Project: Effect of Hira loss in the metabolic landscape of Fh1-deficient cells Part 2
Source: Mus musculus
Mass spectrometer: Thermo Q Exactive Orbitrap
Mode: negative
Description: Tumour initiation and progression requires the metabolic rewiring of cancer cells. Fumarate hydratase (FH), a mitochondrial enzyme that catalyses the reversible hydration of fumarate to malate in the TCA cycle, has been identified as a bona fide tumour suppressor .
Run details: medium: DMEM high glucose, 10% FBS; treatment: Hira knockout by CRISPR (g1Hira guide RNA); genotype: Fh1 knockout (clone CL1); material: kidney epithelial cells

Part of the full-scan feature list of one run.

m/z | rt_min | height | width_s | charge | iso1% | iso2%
162.041 | 8.35 | 2.1e6 | 8 | 1 | 6 | -
91.022 | 8.35 | 1.8e6 | 16 | - | - | -
287.052 | 8.37 | 1.5e6 | 8 | 1 | 10 | -
92.928 | 8.37 | 1.4e6 | 23 | - | - | -
217.048 | 8.39 | 8.2e7 | 20 | 1 | 7 | 34
181.072 | 8.39 | 1.1e7 | 13 | 1 | 7 | 1
135.030 | 8.44 | 3.5e6 | 9 | 1 | 5 | 4
87.045 | 8.44 | 1.4e6 | 5 | - | - | -
371.137 | 8.46 | 2.1e6 | 11 | 1 | 12 | 4
134.895 | 8.48 | 1.7e6 | 18 | - | - | -
115.077 | 8.50 | 3.1e6 | 49 | - | - | -
91.022 | 8.50 | 2.8e6 | 11 | - | - | -
93.035 | 8.50 | 1.8e6 | 18 | - | - | -
129.092 | 8.50 | 1.3e6 | 135 | - | - | -
167.021 | 8.54 | 2.3e6 | 11 | 1 | 6 | -
165.041 | 8.62 | 1.4e6 | 32 | - | - | -
166.054 | 8.73 | 6.9e6 | 28 | 1 | 5 | 5
93.035 | 8.77 | 1.8e6 | 8 | - | - | -
91.022 | 8.79 | 2.9e6 | 16 | - | - | -
117.019 | 8.79 | 1.4e6 | 18 | - | - | -
93.035 | 8.88 | 1.9e6 | 6 | - | - | -
245.043 | 8.90 | 1.6e7 | 13 | 1 | 6 | 2
89.025 | 8.92 | 3.3e6 | 89 | - | - | -
91.022 | 8.92 | 2.8e6 | 6 | - | - | -
178.072 | 8.96 | 4.3e6 | 15 | 1 | 6 | -
358.136 | 8.96 | 1.3e6 | 18 | 1 | 14 | -
215.033 | 8.98 | 4.5e7 | 37 | 1 | 7 | 34
96.970 | 8.98 | 3.6e6 | 15 | - | - | -
128.035 | 9.02 | 4.2e6 | 16 | - | - | -
113.025 | 9.02 | 1.9e6 | 11 | - | - | -
87.045 | 9.02 | 1.4e6 | 21 | - | - | -
118.051 | 9.04 | 2.6e6 | 5 | - | - | -
143.108 | 9.04 | 2.4e6 | 22 | - | - | -
119.035 | 9.04 | 1.3e6 | 20 | - | - | -
359.120 | 9.06 | 2.6e6 | 17 | 1 | 13 | 4
93.035 | 9.06 | 2.0e6 | 14 | - | - | -
91.022 | 9.09 | 3.0e6 | 10 | - | - | -
349.162 | 9.11 | 1.9e6 | 36 | 1 | 16 | -
113.025 | 9.11 | 1.8e6 | 5 | - | - | -
191.067 | 9.11 | 1.5e6 | 15 | 1 | 8 | -
119.054 | 9.15 | 2.1e6 | 5 | - | - | -
166.054 | 9.17 | 6.0e6 | 17 | - | - | -
115.077 | 9.17 | 2.9e6 | 9 | - | - | -
211.084 | 9.17 | 1.5e6 | 15 | 1 | 9 | -
417.189 | 9.17 | 1.4e6 | 41 | - | - | -
93.035 | 9.21 | 1.9e6 | 9 | - | - | -
170.997 | 9.21 | 1.6e6 | 50 | - | - | -
91.022 | 9.23 | 2.8e6 | 6 | - | - | -
329.139 | 9.25 | 2.5e6 | 15 | 1 | 12 | -
305.045 | 9.25 | 1.8e6 | 50 | - | - | -
101.024 | 9.25 | 1.5e6 | 29 | - | - | -
118.051 | 9.27 | 1.2e8 | 15 | 1 | 0 | 1
298.115 | 9.27 | 1.1e8 | 17 | 1 | 11 | 2
195.051 | 9.27 | 5.0e7 | 16 | 1 | 6 | 1
119.054 | 9.27 | 5.1e6 | 7 | 1 | 1 | 2
259.091 | 9.27 | 3.6e6 | 14 | 1 | 9 | -
383.101 | 9.27 | 1.3e6 | 20 | 1 | 16 | -
311.110 | 9.29 | 2.5e6 | 17 | 1 | 12 | -
89.025 | 9.31 | 4.7e6 | 25 | 1 | 4 | -
131.046 | 9.31 | 2.5e6 | 17 | 1 | 5 | -
119.054 | 9.33 | 4.6e6 | 9 | - | - | -
242.052 | 9.33 | 1.7e6 | 29 | - | - | -
93.035 | 9.33 | 1.7e6 | 14 | - | - | -
366.109 | 9.38 | 1.7e6 | 31 | - | - | -
71.014 | 9.38 | 1.4e6 | 24 | 1 | 3 | -
367.106 | 9.40 | 6.5e6 | 31 | 1 | 14 | 3
277.033 | 9.40 | 1.7e6 | 26 | 1 | 10 | -
119.035 | 9.40 | 1.5e6 | 31 | - | - | -
179.056 | 9.42 | 5.7e6 | 41 | - | - | -
347.103 | 9.42 | 4.0e6 | 14 | 1 | 14 | 4
96.970 | 9.42 | 2.1e6 | 32 | - | - | -
161.046 | 9.44 | 1.5e6 | 54 | 1 | 9 | -
308.099 | 9.46 | 2.9e6 | 11 | 1 | 13 | 2
113.025 | 9.46 | 2.4e6 | 22 | - | - | -
199.001 | 9.46 | 1.9e6 | 11 | 1 | 4 | -
101.024 | 9.48 | 1.7e6 | 26 | - | - | -
436.113 | 9.48 | 1.4e6 | 11 | 1 | 12 | -
335.096 | 9.48 | 1.3e6 | 19 | 1 | 14 | 9
130.051 | 9.50 | 1.5e6 | 6 | - | - | -
304.071 | 9.52 | 1.2e7 | 20 | 1 | 9 | 5
115.077 | 9.54 | 3.1e6 | 25 | - | - | -
91.022 | 9.54 | 3.1e6 | 20 | - | - | -
128.035 | 9.54 | 2.9e6 | 10 | - | - | -
87.045 | 9.54 | 1.5e6 | 22 | 1 | 7 | -
101.061 | 9.56 | 8.3e6 | 225 | - | - | -
143.108 | 9.56 | 2.5e6 | 120 | - | - | -
124.002 | 9.56 | 2.0e6 | 7 | - | - | -
130.051 | 9.58 | 2.6e6 | 7 | 1 | 6 | -
93.035 | 9.58 | 1.9e6 | 12 | - | - | -
249.022 | 9.62 | 1.9e7 | 10 | 1 | 4 | 9
499.052 | 9.62 | 2.5e6 | 10 | 1 | 12 | 17
125.007 | 9.62 | 2.3e6 | 16 | - | - | -
124.007 | 9.64 | 2.9e8 | 16 | 1 | 0 | 4
88.040 | 9.64 | 1.8e7 | 5 | 1 | 4 | -
125.011 | 9.64 | 6.2e6 | 16 | - | - | -
91.022 | 9.64 | 2.9e6 | 16 | - | - | -
124.011 | 9.68 | 1.6e6 | 12 | 1 | 14 | 105
506.125 | 9.68 | 1.4e6 | 11 | 1 | 18 | 10
381.111 | 9.71 | 1.1e7 | 14 | 1 | 12 | 4
89.024 | 9.71 | 3.3e6 | 11 | - | - | -
